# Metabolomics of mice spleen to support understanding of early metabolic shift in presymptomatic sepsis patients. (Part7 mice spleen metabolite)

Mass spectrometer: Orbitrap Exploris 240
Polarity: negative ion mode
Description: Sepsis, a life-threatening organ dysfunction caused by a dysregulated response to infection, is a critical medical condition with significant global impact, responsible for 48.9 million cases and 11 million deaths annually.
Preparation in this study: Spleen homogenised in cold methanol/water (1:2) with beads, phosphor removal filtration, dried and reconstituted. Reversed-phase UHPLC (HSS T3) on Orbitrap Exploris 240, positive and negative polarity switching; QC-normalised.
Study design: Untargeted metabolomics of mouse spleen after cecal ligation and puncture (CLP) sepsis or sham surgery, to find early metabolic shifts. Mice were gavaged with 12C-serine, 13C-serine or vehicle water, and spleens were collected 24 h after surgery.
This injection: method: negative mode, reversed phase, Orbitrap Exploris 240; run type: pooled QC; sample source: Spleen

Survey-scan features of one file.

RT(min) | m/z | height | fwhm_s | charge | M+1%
5.14 | 269.112 | 5.9e4 | 3 | - | -
5.15 | 237.088 | 4.8e5 | 3 | 1 | 11
5.15 | 423.037 | 1.9e5 | 3 | - | -
5.15 | 385.257 | 1.6e5 | 3 | 1 | 22
5.15 | 309.113 | 1.5e5 | 3 | - | -
5.15 | 378.039 | 1.3e5 | 3 | - | -
5.15 | 332.147 | 1.1e5 | 3 | - | -
5.15 | 413.008 | 1.1e5 | 3 | - | -
5.15 | 483.221 | 7.1e4 | 2 | - | -
5.15 | 326.830 | 7.0e4 | 7 | - | -
5.16 | 294.110 | 4.5e5 | 3 | 1 | 16
5.16 | 376.066 | 2.3e5 | 3 | - | -
5.16 | 125.873 | 1.9e5 | 9 | - | -
5.16 | 303.084 | 7.3e4 | 3 | - | -
5.16 | 205.840 | 6.9e4 | 11 | - | -
5.16 | 366.214 | 6.8e4 | 3 | - | -
5.18 | 465.211 | 9.2e4 | 4 | - | -
5.18 | 273.065 | 6.0e4 | 6 | - | -
5.19 | 212.104 | 3.8e5 | 3 | 1 | 10
5.19 | 337.137 | 2.1e5 | 3 | - | -
5.19 | 411.920 | 2.1e5 | 3 | 1 | 13
5.19 | 287.055 | 2.0e5 | 3 | - | -
5.19 | 320.146 | 1.9e5 | 3 | - | -
5.19 | 319.066 | 1.9e5 | 3 | - | -
5.19 | 387.969 | 1.3e5 | 4 | - | -
5.19 | 419.063 | 1.0e5 | 2 | - | -
5.19 | 256.955 | 1.0e5 | 54 | - | -
5.19 | 367.047 | 8.2e4 | 3 | - | -
5.19 | 401.216 | 8.2e4 | 3 | - | -
5.19 | 399.008 | 8.0e4 | 3 | - | -
5.19 | 235.082 | 6.9e4 | 3 | - | -
5.19 | 415.914 | 5.8e4 | 3 | - | -
5.20 | 375.943 | 4.5e5 | 3 | 1 | 11
5.20 | 385.972 | 3.8e5 | 4 | - | -
5.20 | 365.071 | 3.6e5 | 3 | 1 | 12
5.20 | 343.198 | 1.2e5 | 3 | - | -
5.20 | 288.156 | 1.0e5 | 3 | - | -
5.20 | 289.052 | 7.7e4 | 3 | - | -
5.20 | 351.028 | 6.2e4 | 3 | - | -
5.20 | 398.950 | 6.1e4 | 3 | - | -
5.20 | 394.006 | 5.8e4 | 3 | - | -
5.21 | 857.954 | 1.0e5 | 3 | 2 | 82
5.21 | 373.173 | 6.6e4 | 3 | - | -
5.21 | 457.194 | 6.1e4 | 3 | - | -
5.22 | 215.868 | 2.6e5 | 11 | - | -
5.22 | 219.845 | 1.2e5 | 11 | - | -
5.22 | 522.268 | 9.2e4 | 3 | - | -
5.22 | 459.997 | 6.6e4 | 3 | - | -
5.23 | 553.238 | 2.2e5 | 3 | - | -
5.23 | 197.890 | 5.6e4 | 3 | - | -
5.24 | 313.971 | 5.5e5 | 3 | - | -
5.24 | 402.113 | 5.0e5 | 3 | 1 | 14
5.24 | 308.125 | 3.9e5 | 3 | 1 | 15
5.24 | 329.220 | 3.7e5 | 3 | - | -
5.24 | 324.097 | 3.3e5 | 3 | 1 | 13
5.24 | 287.034 | 2.7e5 | 3 | - | -
5.24 | 286.026 | 2.4e5 | 3 | - | -
5.24 | 288.120 | 2.0e5 | 3 | - | -
5.24 | 277.005 | 1.7e5 | 3 | - | -
5.24 | 275.997 | 1.6e5 | 3 | - | -
5.24 | 351.116 | 1.5e5 | 3 | - | -
5.24 | 312.982 | 1.5e5 | 3 | - | -
5.24 | 143.119 | 1.2e5 | 3 | - | -
5.24 | 303.078 | 1.1e5 | 2 | - | -
5.24 | 355.235 | 9.2e4 | 4 | - | -
5.24 | 389.990 | 8.8e4 | 3 | - | -
5.24 | 315.968 | 8.7e4 | 3 | - | -
5.24 | 400.019 | 8.7e4 | 3 | - | -
5.24 | 314.979 | 8.5e4 | 2 | - | -
5.24 | 255.096 | 7.2e4 | 2 | - | -
5.24 | 330.036 | 6.9e4 | 3 | - | -
5.24 | 432.964 | 6.8e4 | 2 | - | -
5.24 | 334.980 | 6.4e4 | 3 | - | -
5.24 | 188.106 | 5.6e4 | 3 | - | -
5.25 | 371.071 | 2.0e5 | 3 | - | -
5.25 | 257.078 | 1.0e5 | 3 | - | -
5.25 | 742.320 | 9.2e4 | 3 | - | -
5.25 | 293.055 | 5.5e4 | 3 | - | -
5.26 | 412.020 | 4.3e5 | 3 | 1 | 12
5.26 | 302.066 | 3.5e5 | 3 | - | -
5.26 | 411.012 | 3.0e5 | 4 | - | -
5.26 | 329.085 | 2.5e5 | 3 | - | -
5.26 | 343.199 | 1.9e5 | 3 | - | -
5.26 | 334.077 | 1.6e5 | 3 | - | -
5.26 | 633.111 | 1.5e5 | 3 | - | -
5.26 | 366.014 | 1.1e5 | 3 | - | -
5.26 | 449.215 | 9.7e4 | 3 | - | -
5.26 | 304.063 | 9.3e4 | 3 | - | -
5.26 | 390.954 | 8.9e4 | 3 | - | -
5.26 | 401.991 | 8.5e4 | 3 | - | -
5.26 | 511.945 | 5.6e4 | 3 | - | -
5.28 | 362.042 | 1.5e5 | 3 | - | -
5.28 | 400.983 | 1.5e5 | 4 | - | -
5.28 | 725.846 | 1.2e5 | 3 | 2 | 71
5.28 | 392.951 | 7.8e4 | 3 | - | -
5.29 | 346.162 | 1.7e5 | 3 | - | -
5.29 | 127.870 | 1.7e5 | 3 | - | -
5.29 | 908.476 | 1.5e5 | 3 | 1 | 46
5.29 | 197.902 | 1.2e5 | 4 | - | -
5.29 | 249.136 | 8.8e4 | 3 | - | -
5.29 | 123.902 | 5.6e4 | 5 | - | -
5.29 | 192.993 | 5.5e4 | 17 | - | -
5.30 | 375.969 | 2.4e5 | 2 | - | -
5.30 | 396.026 | 2.3e5 | 3 | - | -
5.30 | 125.873 | 2.3e5 | 4 | - | -
5.30 | 385.997 | 2.2e5 | 3 | - | -
5.30 | 331.178 | 2.1e5 | 3 | - | -
5.30 | 217.866 | 1.8e5 | 4 | - | -
5.30 | 137.899 | 1.6e5 | 16 | - | -
5.30 | 377.965 | 1.5e5 | 3 | - | -
5.30 | 211.918 | 1.1e5 | 4 | - | -
5.30 | 326.830 | 9.0e4 | 5 | - | -
5.30 | 207.837 | 6.9e4 | 4 | - | -
5.30 | 238.858 | 6.8e4 | 15 | - | -
5.30 | 170.833 | 6.0e4 | 5 | - | -
5.31 | 344.183 | 4.0e5 | 3 | - | -
5.31 | 233.097 | 3.3e5 | 3 | - | -
5.31 | 659.301 | 2.0e5 | 3 | - | -
5.31 | 556.140 | 1.5e5 | 3 | - | -
5.31 | 357.961 | 1.3e5 | 3 | - | -
5.31 | 321.985 | 9.4e4 | 3 | - | -
5.31 | 332.014 | 6.5e4 | 3 | - | -
5.32 | 342.002 | 4.9e5 | 3 | - | -
5.32 | 315.065 | 4.6e5 | 3 | 1 | 15
5.32 | 341.013 | 4.0e5 | 3 | 1 | 15
5.32 | 305.036 | 3.6e5 | 3 | 1 | 13
5.32 | 314.057 | 2.3e5 | 3 | - | -
5.32 | 460.995 | 1.7e5 | 3 | 1 | 12
5.32 | 304.028 | 1.4e5 | 3 | - | -
5.32 | 331.109 | 1.1e5 | 3 | - | -
5.32 | 216.137 | 1.1e5 | 3 | - | -
5.32 | 365.135 | 1.1e5 | 3 | - | -
5.32 | 368.032 | 1.0e5 | 3 | - | -
5.32 | 364.019 | 9.5e4 | 3 | - | -
5.32 | 383.052 | 9.3e4 | 3 | - | -
5.32 | 315.168 | 8.3e4 | 3 | - | -
5.32 | 502.155 | 8.0e4 | 3 | - | -
5.32 | 428.049 | 8.0e4 | 3 | - | -
5.32 | 348.038 | 7.7e4 | 3 | - | -
5.32 | 363.011 | 6.3e4 | 3 | - | -
5.32 | 359.230 | 6.2e4 | 3 | - | -
5.32 | 373.040 | 6.1e4 | 5 | - | -
5.32 | 357.226 | 5.8e4 | 4 | - | -
5.33 | 356.068 | 1.3e5 | 4 | 1 | 24
5.33 | 329.133 | 1.2e5 | 4 | - | -
5.33 | 171.150 | 9.0e4 | 3 | - | -
5.34 | 613.136 | 2.8e5 | 2 | - | -
5.34 | 649.113 | 2.7e5 | 2 | - | -
5.34 | 213.088 | 2.2e5 | 3 | - | -
5.34 | 397.061 | 1.0e5 | 2 | - | -
5.34 | 332.147 | 1.0e5 | 3 | - | -
5.34 | 597.211 | 9.8e4 | 3 | - | -
5.34 | 308.102 | 9.6e4 | 3 | - | -
5.34 | 484.936 | 6.9e4 | 3 | - | -
5.34 | 459.997 | 6.8e4 | 3 | - | -
5.35 | 295.094 | 4.8e5 | 3 | 1 | 17
5.35 | 389.168 | 4.6e5 | 3 | - | -
5.35 | 357.214 | 3.7e5 | 3 | - | -
5.35 | 444.002 | 3.6e5 | 3 | - | -
5.35 | 488.999 | 2.9e5 | 3 | 1 | 18
5.35 | 469.950 | 2.4e5 | 3 | - | -
5.35 | 468.942 | 2.4e5 | 3 | - | -
5.35 | 277.083 | 1.9e5 | 3 | - | -
5.35 | 478.971 | 1.8e5 | 3 | - | -
5.35 | 381.155 | 1.7e5 | 3 | - | -
5.35 | 433.973 | 1.7e5 | 3 | - | -
5.35 | 485.005 | 1.5e5 | 3 | - | -
5.35 | 290.118 | 1.4e5 | 3 | - | -
5.35 | 471.946 | 1.4e5 | 3 | - | -
5.35 | 774.448 | 1.3e5 | 3 | 2 | 87
5.35 | 470.937 | 1.3e5 | 3 | - | -
5.35 | 387.189 | 1.3e5 | 3 | - | -
5.35 | 589.932 | 1.2e5 | 3 | - | -
5.35 | 459.171 | 1.1e5 | 3 | - | -
5.35 | 412.064 | 1.1e5 | 3 | - | -
5.35 | 134.048 | 9.3e4 | 3 | - | -
5.35 | 302.135 | 8.2e4 | 4 | - | -
5.35 | 504.994 | 7.2e4 | 3 | - | -
5.35 | 374.158 | 7.1e4 | 4 | - | -
5.35 | 408.174 | 6.4e4 | 3 | - | -
5.35 | 480.967 | 5.8e4 | 3 | - | -
5.35 | 388.085 | 5.5e4 | 3 | - | -
5.36 | 406.123 | 5.3e5 | 3 | - | -
5.36 | 637.215 | 5.0e5 | 2 | - | -
5.36 | 780.401 | 3.3e5 | 3 | - | -
5.36 | 532.264 | 3.0e5 | 3 | - | -
5.36 | 403.097 | 1.8e5 | 3 | - | -
5.36 | 392.055 | 1.8e5 | 3 | - | -
5.36 | 578.270 | 1.6e5 | 3 | - | -
5.36 | 568.241 | 1.2e5 | 2 | - | -
5.36 | 131.035 | 1.2e5 | 3 | - | -
5.36 | 416.995 | 1.1e5 | 3 | - | -
5.36 | 316.152 | 1.1e5 | 3 | - | -
5.36 | 350.183 | 9.6e4 | 3 | - | -
5.36 | 460.045 | 8.6e4 | 3 | - | -
5.36 | 418.003 | 7.5e4 | 3 | - | -
5.36 | 382.026 | 7.4e4 | 2 | - | -
5.36 | 371.266 | 7.3e4 | 2 | - | -
5.36 | 418.992 | 6.3e4 | 3 | - | -
5.38 | 538.238 | 5.3e5 | 3 | 1 | 23
